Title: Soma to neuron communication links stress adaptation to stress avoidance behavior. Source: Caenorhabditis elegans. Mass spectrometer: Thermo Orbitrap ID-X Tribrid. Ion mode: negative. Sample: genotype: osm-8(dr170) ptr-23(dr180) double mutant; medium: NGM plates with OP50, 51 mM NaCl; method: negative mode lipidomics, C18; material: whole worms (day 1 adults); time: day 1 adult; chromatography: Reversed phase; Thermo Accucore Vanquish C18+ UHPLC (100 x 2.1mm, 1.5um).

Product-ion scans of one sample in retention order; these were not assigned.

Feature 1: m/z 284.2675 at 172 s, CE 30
strong (>30%): 284.2673
medium (5-30%): 52.4184 58.6415 231.7364 249.7047

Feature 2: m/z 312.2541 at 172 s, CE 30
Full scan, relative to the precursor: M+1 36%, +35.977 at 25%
strong (>30%): 59.0137 124.8018 142.6422 236.8417

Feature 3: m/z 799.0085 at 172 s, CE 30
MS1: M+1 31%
strong (>30%): 98.8575 122.8464 238.2684

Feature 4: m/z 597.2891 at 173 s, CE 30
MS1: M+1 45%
strong (>30%): 67.3717 73.3741 79.2251 200.2726 223.8976 364.6139 523.7687

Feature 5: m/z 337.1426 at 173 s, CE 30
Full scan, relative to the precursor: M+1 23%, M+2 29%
strong (>30%): 75.7525 79.8416 91.7111 97.5434 249.5995 272.5532

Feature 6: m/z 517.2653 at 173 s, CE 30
strong (>30%): 59.0139 61.9884 87.0087 113.0603 118.0984 213.2535 215.0930 250.0845

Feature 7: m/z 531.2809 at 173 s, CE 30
strong (>30%): 59.0138 203.9005 295.1260 305.2503 306.2511 335.3961 341.8217

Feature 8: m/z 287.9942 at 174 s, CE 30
strong (>30%): 59.0138
medium (5-30%): 225.1135 227.9738

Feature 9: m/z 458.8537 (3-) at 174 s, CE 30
strong (>30%): 194.4586 209.2027 226.0087 227.0050 280.2853 805.8318 1039.1747 1184.3740 1311.5033

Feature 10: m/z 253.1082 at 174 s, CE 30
strong (>30%): 209.1558
medium (5-30%): 166.9337

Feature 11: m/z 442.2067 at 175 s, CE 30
strong (>30%): 442.2081
medium (5-30%): 59.0140 121.0296 163.0706 426.0782

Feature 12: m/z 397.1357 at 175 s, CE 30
strong (>30%): 225.0075
medium (5-30%): 54.9883 202.0540

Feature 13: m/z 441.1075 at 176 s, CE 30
strong (>30%): 396.2978 425.0757
medium (5-30%): 59.0138 320.1640 328.3842 347.9612 384.1349 397.3021

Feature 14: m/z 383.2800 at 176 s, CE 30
strong (>30%): 52.0521 61.9882 154.1461 215.7935 301.1696 383.2777

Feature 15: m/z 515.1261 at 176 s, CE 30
strong (>30%): 59.0140 61.9884 112.9866 213.1500 225.0083 293.0705 441.3726

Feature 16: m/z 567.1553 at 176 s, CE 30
strong (>30%): 267.2329 268.2361 492.3097
medium (5-30%): 112.9858 224.0699 493.3133
weak (<5%): 428.9840

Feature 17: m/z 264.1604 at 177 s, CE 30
strong (>30%): 264.1604
medium (5-30%): 151.1362 178.8565 204.0126 242.7708

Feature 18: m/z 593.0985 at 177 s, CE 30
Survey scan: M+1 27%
strong (>30%): 68.2147 72.9569 87.3439 127.8445 157.4062

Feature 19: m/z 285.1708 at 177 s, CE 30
strong (>30%): 59.0141 87.0087 96.0494 175.0281 211.1374

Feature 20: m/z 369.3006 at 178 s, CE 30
strong (>30%): 59.0139 98.9178 275.8626 351.2913

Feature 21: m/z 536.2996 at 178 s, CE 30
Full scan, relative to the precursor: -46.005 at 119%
strong (>30%): 61.9883 71.5197 120.9263 281.2502

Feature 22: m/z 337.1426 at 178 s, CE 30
strong (>30%): 54.0863 80.0443 99.8716 122.2734 148.5808 255.1983

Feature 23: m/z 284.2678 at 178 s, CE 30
strong (>30%): 284.2680
medium (5-30%): 51.8303 56.5033 148.0403

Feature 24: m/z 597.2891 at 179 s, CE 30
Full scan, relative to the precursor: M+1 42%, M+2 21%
strong (>30%): 75.6302 95.8649 150.6687 164.6644 219.1875

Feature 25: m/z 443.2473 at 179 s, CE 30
strong (>30%): 59.0138 113.0617 169.0877 359.1523 427.2158 430.4186

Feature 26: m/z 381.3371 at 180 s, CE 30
strong (>30%): 59.0139 381.3404
medium (5-30%): 216.8045 217.0036

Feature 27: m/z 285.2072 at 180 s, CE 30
strong (>30%): 59.0137 87.0089 285.2053
medium (5-30%): 86.0178 147.8224

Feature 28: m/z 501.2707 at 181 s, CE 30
strong (>30%): 59.0139 281.8380 305.2507 353.0359

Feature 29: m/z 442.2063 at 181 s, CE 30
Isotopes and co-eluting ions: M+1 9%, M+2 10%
strong (>30%): 442.2071
medium (5-30%): 101.0583
weak (<5%): 73.0799

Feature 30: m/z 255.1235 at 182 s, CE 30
strong (>30%): 255.2323
medium (5-30%): 255.1965
weak (<5%): 255.1248 255.2597

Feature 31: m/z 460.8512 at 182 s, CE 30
strong (>30%): 59.0138 80.9169
medium (5-30%): 78.9191 97.0653 113.0617 324.8941 384.8630

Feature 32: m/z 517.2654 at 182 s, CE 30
strong (>30%): 59.0137 61.9883 67.0654 97.0549 145.0507 193.1656 209.8921 464.3976

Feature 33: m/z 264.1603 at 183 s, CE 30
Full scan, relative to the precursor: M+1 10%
strong (>30%): 264.1608
medium (5-30%): 76.8408 78.0145

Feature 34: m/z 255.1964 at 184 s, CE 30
strong (>30%): 255.1966
medium (5-30%): 173.0452

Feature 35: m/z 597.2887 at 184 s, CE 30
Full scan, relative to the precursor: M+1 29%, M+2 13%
strong (>30%): 63.0301 74.8030

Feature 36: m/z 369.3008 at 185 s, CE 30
strong (>30%): 369.3046
medium (5-30%): 59.0139 60.9097 199.1777

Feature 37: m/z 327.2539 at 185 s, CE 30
strong (>30%): 327.2561
medium (5-30%): 59.0137 99.0452 201.0110 276.1154

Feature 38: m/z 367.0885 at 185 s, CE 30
strong (>30%): 367.0887
medium (5-30%): 351.0545

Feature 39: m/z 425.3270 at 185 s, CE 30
strong (>30%): 150.9888 365.1644 425.3279
medium (5-30%): 250.6337

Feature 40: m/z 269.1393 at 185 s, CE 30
strong (>30%): 143.0720

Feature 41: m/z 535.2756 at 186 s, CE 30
strong (>30%): 106.2514 109.1918 173.0485 486.6564

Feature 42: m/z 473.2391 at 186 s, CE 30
strong (>30%): 59.0139
medium (5-30%): 95.8930 97.0657

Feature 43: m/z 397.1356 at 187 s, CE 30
strong (>30%): 214.0063 225.0084 268.0809

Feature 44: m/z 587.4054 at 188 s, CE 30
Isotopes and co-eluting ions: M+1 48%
strong (>30%): 288.2919
medium (5-30%): 460.0832 513.3723 542.3387

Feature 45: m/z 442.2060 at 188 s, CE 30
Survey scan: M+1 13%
strong (>30%): 442.2090
medium (5-30%): 169.9566 318.7763

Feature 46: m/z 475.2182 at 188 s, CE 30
strong (>30%): 59.0137 61.9885 221.8126 283.7996

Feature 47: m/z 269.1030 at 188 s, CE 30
strong (>30%): 64.0128

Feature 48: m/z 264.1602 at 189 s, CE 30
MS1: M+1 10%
strong (>30%): 264.1610
medium (5-30%): 113.8091 146.6933 214.0858 239.8448

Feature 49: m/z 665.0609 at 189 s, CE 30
strong (>30%): 101.0246 115.0402 187.7917
medium (5-30%): 560.0927

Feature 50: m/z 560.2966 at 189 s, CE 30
strong (>30%): 281.2488
medium (5-30%): 108.8950 123.1018 178.8329 478.2977

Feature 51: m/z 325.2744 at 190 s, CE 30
strong (>30%): 325.2770
medium (5-30%): 100.8037 112.9467

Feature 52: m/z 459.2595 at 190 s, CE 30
strong (>30%): 59.0139 69.8828 89.0693 174.9374 341.3815 345.9756

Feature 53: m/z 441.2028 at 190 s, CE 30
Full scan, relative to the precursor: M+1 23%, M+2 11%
strong (>30%): 441.2040
weak (<5%): 59.0138 133.8427 192.8888 271.8993 396.2974 397.3046

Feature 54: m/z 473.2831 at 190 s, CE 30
strong (>30%): 473.2829
medium (5-30%): 59.0139 110.9749 323.3295
weak (<5%): 104.8661 394.8143

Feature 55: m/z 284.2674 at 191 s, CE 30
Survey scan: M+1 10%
strong (>30%): 284.2672
medium (5-30%): 59.0139 252.7710

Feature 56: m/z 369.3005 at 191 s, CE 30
strong (>30%): 369.3036
medium (5-30%): 59.0141 78.0185 176.8121 351.2898

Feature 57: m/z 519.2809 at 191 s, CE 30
strong (>30%): 71.7336 72.2370 94.4746 99.8110 113.0602 128.7791 209.4210 274.9023

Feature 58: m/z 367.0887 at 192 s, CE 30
strong (>30%): 367.0883
medium (5-30%): 63.9841 351.0591

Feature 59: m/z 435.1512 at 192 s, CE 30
strong (>30%): 59.0139 121.0297
medium (5-30%): 61.9883 105.8838 170.0295 170.0473

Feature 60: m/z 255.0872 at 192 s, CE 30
strong (>30%): 119.9059 255.0872
